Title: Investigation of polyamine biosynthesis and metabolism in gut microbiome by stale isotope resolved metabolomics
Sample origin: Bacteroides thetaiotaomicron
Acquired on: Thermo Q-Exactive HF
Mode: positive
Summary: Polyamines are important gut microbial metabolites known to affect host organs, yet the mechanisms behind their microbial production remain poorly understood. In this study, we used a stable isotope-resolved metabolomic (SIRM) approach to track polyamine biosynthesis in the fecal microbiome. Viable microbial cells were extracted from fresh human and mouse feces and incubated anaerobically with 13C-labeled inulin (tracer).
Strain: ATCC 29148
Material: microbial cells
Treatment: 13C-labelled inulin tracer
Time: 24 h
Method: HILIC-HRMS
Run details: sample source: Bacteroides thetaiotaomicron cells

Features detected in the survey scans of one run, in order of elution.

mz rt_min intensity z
74.061 8.69 1.8e6 -
331.209 8.70 4.5e5 -
116.071 8.71 1.3e6 -
150.113 8.71 5.8e5 -
120.061 8.71 4.1e5 -
256.166 8.71 2.0e5 -
440.225 8.72 8.8e5 1
351.684 8.72 5.3e5 2
422.250 8.72 4.3e5 1
462.238 8.72 2.8e5 -
120.058 8.72 2.1e5 -
384.708 8.73 6.2e5 2
253.111 8.73 4.3e5 -
384.206 8.76 1.5e6 -
351.183 8.76 1.5e6 -
198.097 8.76 1.4e6 -
234.097 8.76 1.2e6 1
203.053 8.76 8.3e5 -
303.203 8.76 7.8e5 1
383.204 8.76 7.2e5 -
333.213 8.76 4.6e5 -
534.260 8.76 3.4e5 -
374.240 8.76 2.9e5 -
357.188 8.76 2.0e5 -
74.061 8.77 2.6e6 -
389.214 8.77 3.1e5 -
59.061 8.78 1.6e6 -
457.400 8.79 1.2e6 1
547.765 8.79 3.4e5 -
468.749 8.80 3.7e5 2
315.203 8.80 3.1e5 -
247.185 8.81 1.5e6 1
355.198 8.81 4.6e5 1
457.223 8.81 4.0e5 2
430.194 8.81 3.2e5 1
390.162 8.81 2.5e5 -
192.124 8.81 2.1e5 -
142.048 8.82 2.1e5 -
120.062 8.83 4.4e5 -
110.072 8.85 1.0e6 -
548.266 8.85 2.4e5 -
111.056 8.86 8.9e5 -
360.224 8.86 2.9e5 -
505.573 8.86 2.2e5 -
418.723 8.86 2.2e5 -
418.705 8.86 2.2e5 2
59.061 8.87 2.0e6 -
342.187 8.87 1.3e6 2
320.166 8.87 2.5e5 -
120.072 8.87 2.4e5 -
302.159 8.87 2.3e5 -
352.676 8.87 2.0e5 -
534.760 8.88 2.7e5 -
408.234 8.88 2.3e5 -
499.755 8.88 2.3e5 2
90.056 8.89 1.6e6 -
260.172 8.89 4.9e5 -
586.271 8.89 2.7e5 2
202.180 8.89 2.3e5 -
286.022 8.89 2.3e5 -
111.056 8.90 1.4e6 -
214.091 8.90 7.9e5 1
497.709 8.90 2.4e5 -
231.145 8.91 1.8e6 1
450.256 8.91 3.2e5 1
238.618 8.91 2.1e5 -
212.140 8.91 2.0e5 -
284.026 8.92 2.2e6 1
74.061 8.92 1.6e6 -
306.659 8.92 3.2e5 2
329.084 8.93 2.9e5 -
446.261 8.95 2.9e5 -
161.092 8.95 2.8e5 -
338.182 8.96 5.0e5 -
373.228 8.96 2.8e5 -
254.015 8.97 2.1e5 -
83.061 8.98 2.5e5 -
186.616 8.99 3.4e5 -
221.624 9.01 3.0e5 -
59.061 9.02 2.3e6 1
336.088 9.02 2.8e5 -
190.082 9.04 2.3e5 -
372.224 9.05 1.6e6 -
400.231 9.05 1.1e6 -
554.305 9.05 1.0e6 -
124.087 9.05 8.1e5 -
280.092 9.05 7.2e5 -
219.134 9.05 6.8e5 -
233.107 9.05 4.2e5 -
310.176 9.05 3.3e5 -
126.066 9.05 3.0e5 -
304.870 9.05 2.8e5 -
128.071 9.05 2.8e5 -
259.108 9.05 2.4e5 -
285.145 9.05 2.1e5 -
542.773 9.05 1.9e5 -
156.069 9.06 8.5e5 -
258.094 9.06 5.2e5 -
164.092 9.06 4.5e5 -
104.107 9.06 4.3e5 -
126.022 9.06 4.0e5 -
156.188 9.07 7.0e5 -
258.346 9.07 3.6e5 -
155.968 9.07 3.5e5 -
155.964 9.08 4.4e5 -
257.871 9.08 2.2e5 -
263.653 9.09 2.2e5 -
200.619 9.10 1.5e6 2
157.075 9.10 1.5e6 -
311.146 9.10 6.6e5 1
363.206 9.10 3.9e5 -
95.061 9.10 3.5e5 -
555.308 9.10 2.9e5 -
367.165 9.10 2.7e5 -
155.045 9.10 2.5e5 -
210.096 9.11 2.8e5 -
64.527 9.11 2.2e5 -
401.234 9.11 1.9e5 -
126.066 9.12 3.7e5 -
82.054 9.12 3.6e5 -
59.061 9.13 2.3e6 -
178.059 9.13 5.9e5 -
412.717 9.13 2.3e5 -
156.070 9.14 9.1e5 -
81.045 9.14 2.7e5 -
128.082 9.14 2.5e5 -
93.045 9.14 2.1e5 -
209.092 9.15 2.0e6 -
334.677 9.15 6.2e5 2
156.089 9.15 3.5e5 -
448.222 9.15 2.8e5 -
156.083 9.16 6.0e5 -
203.139 9.16 5.5e5 -
514.244 9.16 3.0e5 -
97.040 9.17 2.9e5 -
59.061 9.18 2.1e6 -
394.699 9.18 5.2e5 2
333.192 9.18 3.8e5 -
109.059 9.18 3.6e5 -
155.514 9.18 2.3e5 -
155.860 9.18 2.3e5 -
127.050 9.18 2.3e5 -
156.643 9.18 2.2e5 -
59.061 9.20 1.7e6 -
155.964 9.20 5.0e5 -
182.093 9.21 1.4e6 -
156.065 9.21 2.4e5 -
399.199 9.21 2.1e5 -
402.235 9.23 2.7e5 -
427.710 9.25 1.1e6 2
132.071 9.27 3.0e5 -
82.054 9.27 2.1e5 -
295.114 9.28 2.9e5 -
59.061 9.29 1.9e6 -
90.052 9.29 6.6e5 -
304.874 9.29 2.0e5 -
328.187 9.30 2.1e5 -
93.065 9.30 2.0e5 -
232.092 9.31 2.5e5 -
155.965 9.31 2.1e5 -
133.074 9.32 5.2e5 -
59.061 9.33 2.0e6 -
245.107 9.33 5.8e5 1
205.119 9.33 5.5e5 -
91.053 9.33 4.1e5 -
357.188 9.33 3.6e5 -
289.187 9.33 2.3e5 -
304.868 9.33 2.2e5 -
332.562 9.34 2.7e6 -
133.080 9.34 2.4e6 -
347.156 9.34 6.0e5 1
718.824 9.34 5.8e5 2
229.088 9.34 2.7e5 -
274.151 9.34 2.0e5 -
133.074 9.35 6.1e5 -
138.103 9.35 5.1e5 -
479.552 9.35 4.0e5 3
268.103 9.35 3.4e5 -
526.262 9.35 2.8e5 -
90.006 9.36 5.2e5 -
333.064 9.37 7.3e5 -
664.117 9.37 6.2e5 -
87.045 9.37 5.2e5 -
156.070 9.37 2.9e5 -
501.227 9.37 2.6e5 -
719.826 9.37 2.1e5 -
348.140 9.38 2.7e5 -
739.691 9.39 2.6e5 -
183.096 9.40 2.1e5 -
110.072 9.42 1.6e6 -
259.093 9.42 1.1e6 -
417.246 9.42 2.7e5 -
333.564 9.42 2.6e5 -
470.236 9.44 2.2e6 2
123.056 9.44 6.7e5 -
136.062 9.44 3.9e5 -
287.171 9.44 2.3e5 -
347.204 9.44 2.3e5 -
594.259 9.44 2.0e5 -
544.249 9.44 3.3e5 3
